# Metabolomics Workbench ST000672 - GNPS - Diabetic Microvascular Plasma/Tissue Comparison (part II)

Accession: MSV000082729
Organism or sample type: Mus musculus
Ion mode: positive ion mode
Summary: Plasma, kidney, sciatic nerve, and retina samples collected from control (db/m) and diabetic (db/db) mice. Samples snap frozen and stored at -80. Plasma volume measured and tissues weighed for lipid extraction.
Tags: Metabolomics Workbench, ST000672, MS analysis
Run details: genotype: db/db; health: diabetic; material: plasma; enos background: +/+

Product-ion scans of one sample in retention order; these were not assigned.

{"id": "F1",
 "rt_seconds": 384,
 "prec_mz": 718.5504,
 "mz_values": [184.0737,185.0768,575.5023,576.5057,577.5090],
 "intensity_values": [10,2,11,15,100]}

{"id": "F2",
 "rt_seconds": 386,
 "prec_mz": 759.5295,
 "mz_values": [86.0983,125.0003,166.0625,184.0732,184.9622,185.0755,496.3369,497.3437,576.5056,757.1492],
 "intensity_values": [4,10,2,100,2,43,2,3,2,14]}

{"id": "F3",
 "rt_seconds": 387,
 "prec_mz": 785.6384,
 "mz_values": [86.0981,125.0001,166.0627,184.0730,184.8566,184.9618,185.0752,503.3280,522.3542,523.3575,602.5211,783.0810],
 "intensity_values": [4,11,2,100,2,5,38,2,3,4,2,18]}

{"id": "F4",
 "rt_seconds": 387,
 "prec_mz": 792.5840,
 "mz_values": [184.0734,185.0782,579.5333,649.5076,650.5227,651.5294,758.5753,759.5733,782.5662,783.5649,784.5815,785.5851,785.6162,792.5753],
 "intensity_values": [15,1,6,1,2,37,4,4,4,3,25,3,1,100]}

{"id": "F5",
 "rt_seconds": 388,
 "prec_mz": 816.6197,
 "mz_values": [184.0725,675.5307,758.5647,784.5778,816.6085],
 "intensity_values": [14,20,100,1,26]}

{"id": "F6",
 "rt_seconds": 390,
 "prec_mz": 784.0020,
 "mz_values": [86.0978,125.0001,166.0622,184.0731,185.0757,522.3544,601.5185,782.0795],
 "intensity_values": [2,5,1,100,2,3,1,10]}

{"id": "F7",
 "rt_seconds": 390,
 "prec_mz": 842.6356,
 "mz_values": [184.0731,659.4992,759.5676,783.4955,784.5825,842.6319],
 "intensity_values": [12,2,2,1,100,22]}

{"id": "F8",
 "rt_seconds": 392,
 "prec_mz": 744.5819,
 "mz_values": [184.0733,575.4984,601.5176,602.5205,603.5242],
 "intensity_values": [2,1,10,15,100]}

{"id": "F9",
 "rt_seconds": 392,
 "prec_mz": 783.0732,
 "mz_values": [124.9995,184.0735,185.0760,758.5720,759.5714,780.5514,781.0714,781.5532],
 "intensity_values": [3,100,8,4,4,5,2,5]}

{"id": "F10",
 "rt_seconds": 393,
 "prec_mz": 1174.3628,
 "mz_values": [184.0735,623.5076,721.4827,747.4925,758.5686,772.5785,780.5511,781.5502,784.5793,785.5861,806.5623,807.5826,808.5775,1174.3470],
 "intensity_values": [13,6,5,5,35,4,38,10,100,23,60,6,12,59]}

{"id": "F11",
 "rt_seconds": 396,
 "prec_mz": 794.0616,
 "mz_values": [184.0730,185.0752,611.4988,652.5370,653.5428,735.4947,758.5635,760.5775,761.5829,780.5523,782.5611,784.5804,785.5850,786.5888],
 "intensity_values": [84,11,11,24,18,12,8,5,5,11,5,66,100,48]}

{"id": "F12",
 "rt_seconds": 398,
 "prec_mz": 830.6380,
 "mz_values": [146.9816,184.0725,625.5208,647.4981,771.4897,772.5822,808.5860,809.5835],
 "intensity_values": [2,18,5,55,56,100,3,2]}

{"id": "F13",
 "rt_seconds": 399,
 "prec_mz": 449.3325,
 "mz_values": [59.0643,84.0808,127.0851,165.1652,306.1369,366.1576,449.3369],
 "intensity_values": [53,1,2,1,1,3,100]}

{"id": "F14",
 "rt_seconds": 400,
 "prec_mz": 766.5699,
 "mz_values": [184.0731,339.2900,341.3045,526.3276,581.5377,625.5173,764.1126,766.5627],
 "intensity_values": [19,1,4,1,2,54,1,100]}

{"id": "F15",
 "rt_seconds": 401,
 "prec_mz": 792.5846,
 "mz_values": [184.0729,651.5331,734.5670,784.5820,790.0458,792.5793],
 "intensity_values": [17,50,8,1,1,100]}

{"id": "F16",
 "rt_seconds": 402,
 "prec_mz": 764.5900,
 "mz_values": [184.0733,185.0771,186.0776,187.0814,253.2527,327.2873,340.2866,579.5356,623.5005,705.4908,734.5587,735.5724,764.5912],
 "intensity_values": [9,4,4,1,1,1,1,67,20,1,1,1,100]}

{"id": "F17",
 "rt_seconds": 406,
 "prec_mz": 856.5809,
 "mz_values": [651.5305,673.5119,797.4999,798.6000,856.5754],
 "intensity_values": [2,15,19,1,100]}

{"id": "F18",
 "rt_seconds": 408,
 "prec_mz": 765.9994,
 "mz_values": [184.0718,185.0749,186.0765,187.0800,339.2901,341.3026,496.3384,504.3578,577.5134,580.5363,581.5384,624.4984,625.5164,760.5827],
 "intensity_values": [41,18,17,17,7,8,17,6,18,29,22,33,96,100]}

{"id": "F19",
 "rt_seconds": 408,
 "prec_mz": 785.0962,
 "mz_values": [124.9991,184.0732,185.0770,725.5006,760.5848,761.5953,782.0865,782.5622,783.5688],
 "intensity_values": [3,100,9,2,4,2,2,3,3]}

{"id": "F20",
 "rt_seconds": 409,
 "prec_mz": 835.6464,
 "mz_values": [86.0980,125.0001,184.0729,185.0752,524.3691,525.3736,832.9332],
 "intensity_values": [3,10,100,37,3,3,17]}

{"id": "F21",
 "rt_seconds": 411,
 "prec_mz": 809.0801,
 "mz_values": [124.9982,184.0728,185.0749,604.5384,625.5161,626.5137,749.5061,750.5090,760.5809,761.5858,782.5679,783.5700,786.6038,787.6003],
 "intensity_values": [4,100,6,4,11,9,16,20,13,14,16,12,8,6]}

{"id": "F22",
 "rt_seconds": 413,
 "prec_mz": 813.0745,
 "mz_values": [86.0975,124.9998,184.0728,185.0756,186.0771,810.0143],
 "intensity_values": [2,4,100,28,11,3]}

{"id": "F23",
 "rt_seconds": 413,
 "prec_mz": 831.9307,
 "mz_values": [184.0721,185.0748,506.3723,508.3625,526.3250,603.5358,649.5062,744.5576,773.5201,786.5689,786.6042,810.5969,811.6000,812.6110],
 "intensity_values": [47,5,2,2,4,6,8,5,7,2,6,94,100,43]}

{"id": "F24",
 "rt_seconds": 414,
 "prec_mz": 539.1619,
 "mz_values": [147.0649,281.0518,282.0510,283.0480,284.0497,328.9642,329.9567,342.0211,416.0376,417.0355,418.0330,506.1049,522.1358,539.1647],
 "intensity_values": [5,16,24,28,27,7,7,5,5,5,16,32,24,100]}

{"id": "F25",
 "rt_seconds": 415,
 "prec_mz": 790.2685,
 "mz_values": [184.0738,185.0768,186.0783,187.0812],
 "intensity_values": [100,51,43,9]}

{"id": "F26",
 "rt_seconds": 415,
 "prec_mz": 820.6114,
 "mz_values": [184.0735,651.5340,678.5433,679.5539,762.6043,786.5910,787.5848,787.6091,808.5854,810.5958,811.6021,812.5927,812.6223,820.6130],
 "intensity_values": [17,5,1,7,1,6,5,3,2,10,3,3,3,100]}

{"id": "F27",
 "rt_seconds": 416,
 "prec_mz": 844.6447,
 "mz_values": [184.0738,786.5989,844.6439],
 "intensity_values": [11,100,26]}

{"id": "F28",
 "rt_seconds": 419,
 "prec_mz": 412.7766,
 "mz_values": [118.9179,162.9441,163.0104,319.1929,319.2189,323.2272,412.7724],
 "intensity_values": [2,2,3,100,10,13,19]}

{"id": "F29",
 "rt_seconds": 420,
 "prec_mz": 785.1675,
 "mz_values": [125.0020,184.0733,185.0766,603.5347,604.5477,761.6044,782.5623],
 "intensity_values": [3,100,11,4,6,3,4]}

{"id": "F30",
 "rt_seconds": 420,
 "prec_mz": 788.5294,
 "mz_values": [86.0983,125.0003,184.0731,185.0757,186.0775,525.3713,526.3760,786.0913],
 "intensity_values": [3,7,100,54,28,2,2,15]}

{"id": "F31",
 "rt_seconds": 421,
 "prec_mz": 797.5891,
 "mz_values": [184.0733,502.3312,603.5316,625.5142,628.5388,654.5422,655.5610,656.5601,749.5121,750.5077,786.5984,787.6043,788.6061,797.5963],
 "intensity_values": [28,3,3,11,8,2,3,15,15,3,97,22,4,100]}

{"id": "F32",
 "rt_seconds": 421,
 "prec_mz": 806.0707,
 "mz_values": [184.0735,502.3277,503.3213,503.3403,506.3595,507.3599,603.5407,604.5339,663.9481,665.5465,786.5903,787.6029,803.9899,806.0734],
 "intensity_values": [50,14,3,3,12,4,3,3,3,7,3,4,2,100]}

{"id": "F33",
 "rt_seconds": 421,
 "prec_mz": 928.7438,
 "mz_values": [184.0742,502.3235,603.5312,786.5966,787.5983,788.6141,868.5886,928.7424],
 "intensity_values": [11,1,1,100,4,5,14,53]}

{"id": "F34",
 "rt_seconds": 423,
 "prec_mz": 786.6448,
 "mz_values": [86.0975,124.9993,166.0620,184.0717,184.8574,184.9646,185.0636,185.1670,502.3266,506.3579,524.3685,603.5321,784.0892],
 "intensity_values": [6,14,3,100,9,5,8,7,4,3,11,4,28]}

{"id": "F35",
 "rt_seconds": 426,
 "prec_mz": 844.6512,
 "mz_values": [184.0736,786.5989,844.6520],
 "intensity_values": [12,100,19]}

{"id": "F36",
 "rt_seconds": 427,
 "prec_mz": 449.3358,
 "mz_values": [59.0639,127.1048,350.1779,449.3365],
 "intensity_values": [47,2,1,100]}

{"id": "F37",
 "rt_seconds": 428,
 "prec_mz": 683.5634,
 "mz_values": [269.2267,293.2239,294.2281,311.2367,312.2402,337.2730,338.2759,361.2737,362.2766,385.2716,386.2760,574.4673,648.5031,666.5153],
 "intensity_values": [5,6,6,10,11,100,94,18,22,11,15,5,82,76]}

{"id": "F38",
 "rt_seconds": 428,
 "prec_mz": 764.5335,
 "mz_values": [184.0721,185.0773,186.0772,340.2744,359.2639,392.2983,491.3391,575.4990,579.5314,623.4999,762.1628,764.5316],
 "intensity_values": [13,4,2,1,1,2,2,1,100,21,2,44]}

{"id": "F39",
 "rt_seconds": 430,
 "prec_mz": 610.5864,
 "mz_values": [59.0636,309.2424,310.2497,311.2575,312.2628,313.2637,337.2737,338.2775,339.2811,340.2917,341.2943,574.4898,575.4937,593.5052],
 "intensity_values": [5,2,2,13,21,13,17,24,21,6,6,3,100,20]}

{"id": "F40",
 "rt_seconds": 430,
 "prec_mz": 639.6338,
 "mz_values": [88.1132,264.2608,282.2787,337.2849,357.2499,534.5187,534.5405,586.6103,604.5157,639.6365],
 "intensity_values": [36,7,3,2,3,22,10,4,6,100]}

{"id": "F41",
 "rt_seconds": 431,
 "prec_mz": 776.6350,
 "mz_values": [184.0735,185.0770,294.3162,307.3003,354.2774,385.2738,392.2926,466.3262,508.2820,635.5385,758.5464,774.0831],
 "intensity_values": [9,2,5,5,1,100,58,2,8,32,5,2]}

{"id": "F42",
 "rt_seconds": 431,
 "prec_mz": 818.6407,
 "mz_values": [182.0582,184.0733,240.0992,506.3607,579.5331,629.5515,758.4861,760.5803,815.9888],
 "intensity_values": [11,77,16,4,63,4,5,100,3]}

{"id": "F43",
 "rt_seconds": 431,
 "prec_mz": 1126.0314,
 "mz_values": [506.3699,574.5146,603.5340,786.5679,786.5884,805.5647,805.5889,806.0478,806.0642,818.5944,824.5453,830.5745,948.5062,1126.0446],
 "intensity_values": [6,100,3,5,17,46,19,5,16,11,6,12,8,36]}

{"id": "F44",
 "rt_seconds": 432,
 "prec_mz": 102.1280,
 "mz_values": [57.0733,58.0682,58.0821,59.9291,60.0480,60.0842,74.0982,84.0854,102.1293],
 "intensity_values": [1,2,1,1,44,34,2,1,100]}

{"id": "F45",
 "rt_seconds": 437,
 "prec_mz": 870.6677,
 "mz_values": [184.0735,812.6155,870.6655],
 "intensity_values": [11,100,21]}

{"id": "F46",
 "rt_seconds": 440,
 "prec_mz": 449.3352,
 "mz_values": [59.0635,398.7321,449.3349],
 "intensity_values": [58,1,100]}

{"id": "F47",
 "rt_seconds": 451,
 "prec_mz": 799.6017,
 "mz_values": [125.0006,184.0733,391.2850,392.2889,504.3487,605.5543,627.5312,751.5233,752.5288,781.6576,787.5995,788.6149,789.6199,797.1277],
 "intensity_values": [2,100,2,2,2,3,7,9,2,4,2,72,16,2]}

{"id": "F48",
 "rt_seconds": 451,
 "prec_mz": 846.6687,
 "mz_values": [184.0735,788.6141,846.6652],
 "intensity_values": [12,100,19]}

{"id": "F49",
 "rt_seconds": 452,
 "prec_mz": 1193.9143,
 "mz_values": [184.0734,505.3383,751.5470,752.5273,786.5751,787.6061,788.6123,789.6172,790.6100,809.5854,810.5952,811.5958,812.6101,1193.9028],
 "intensity_values": [8,2,2,5,2,2,50,29,4,2,62,40,7,100]}

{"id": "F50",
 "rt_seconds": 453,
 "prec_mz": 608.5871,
 "mz_values": [102.1237,184.0756,311.2530,337.2659,339.2933,496.2719,573.4755,573.4960,573.5335,573.5656,575.5007,591.4628,591.5590,591.5874],
 "intensity_values": [6,13,21,57,75,46,40,100,15,27,20,10,15,45]}

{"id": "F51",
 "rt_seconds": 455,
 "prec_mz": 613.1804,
 "mz_values": [313.2768,314.2792,315.2807,337.2730,338.2751,339.2786,340.2914,355.0699,356.0717,357.0664,358.0681,577.5097,578.5132,613.1779],
 "intensity_values": [7,12,11,5,9,12,5,6,10,15,16,22,32,100]}

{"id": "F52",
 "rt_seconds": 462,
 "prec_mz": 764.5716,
 "mz_values": [102.1289,184.0730,185.0758,186.0766,491.3454,577.5120,579.5333,623.4985,663.4465],
 "intensity_values": [19,100,31,13,5,21,97,15,6]}

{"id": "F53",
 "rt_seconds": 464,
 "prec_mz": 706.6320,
 "mz_values": [88.0774,88.1126,99.1198,100.1112,184.0806,337.2792,565.5585,591.5660,629.5328,689.6146],
 "intensity_values": [2,15,2,3,1,1,100,2,2,1]}

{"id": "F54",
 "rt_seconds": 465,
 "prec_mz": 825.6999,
 "mz_values": [125.0023,184.0729,185.0773,578.5251,642.5536,684.6175,765.5209,766.4846,766.5314,766.5800,814.6224],
 "intensity_values": [6,100,10,5,13,6,16,22,43,12,9]}

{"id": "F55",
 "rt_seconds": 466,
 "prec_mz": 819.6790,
 "mz_values": [184.0728,429.2377,546.3904,576.5001,591.5703,606.6171,636.6263,732.5693,732.5961,760.5575,760.6152,761.5891,802.6290,819.6717],
 "intensity_values": [4,2,1,1,3,1,4,1,2,2,8,20,2,100]}

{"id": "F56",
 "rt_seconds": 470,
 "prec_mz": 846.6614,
 "mz_values": [184.0729,759.5654,787.5689,788.6118],
 "intensity_values": [24,2,3,100]}

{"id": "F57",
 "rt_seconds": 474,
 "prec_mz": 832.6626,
 "mz_values": [184.0725,387.2914,559.3914,577.5180,612.6014,627.5361,649.5167,691.5895,773.5067,774.6324,792.5504,803.1163,829.9323,832.6561],
 "intensity_values": [5,2,3,2,3,2,16,3,17,3,2,2,2,100]}

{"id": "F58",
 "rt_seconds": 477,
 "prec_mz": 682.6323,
 "mz_values": [88.0778,88.1134,369.3477,496.2604,497.2651,552.3303,553.3344,609.3977,617.4944,664.6129,664.6412,665.4571,665.5711,682.6287],
 "intensity_values": [4,44,1,1,3,2,3,7,1,2,2,19,1,100]}

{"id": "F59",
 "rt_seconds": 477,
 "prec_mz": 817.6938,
 "mz_values": [184.0724,185.0753,186.0769,187.0811,223.1133,655.6295,758.5601,759.5667,799.6784,815.0511],
 "intensity_values": [100,31,23,6,4,4,7,100,4,4]}

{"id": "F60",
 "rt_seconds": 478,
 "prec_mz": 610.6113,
 "mz_values": [283.2608,311.2598,313.2742,337.2754,339.2887,421.3909,575.4845,575.5214,575.5556,575.5812,577.5027,593.5542,593.5929,593.6035],
 "intensity_values": [33,32,75,81,30,7,65,100,13,9,22,9,26,31]}
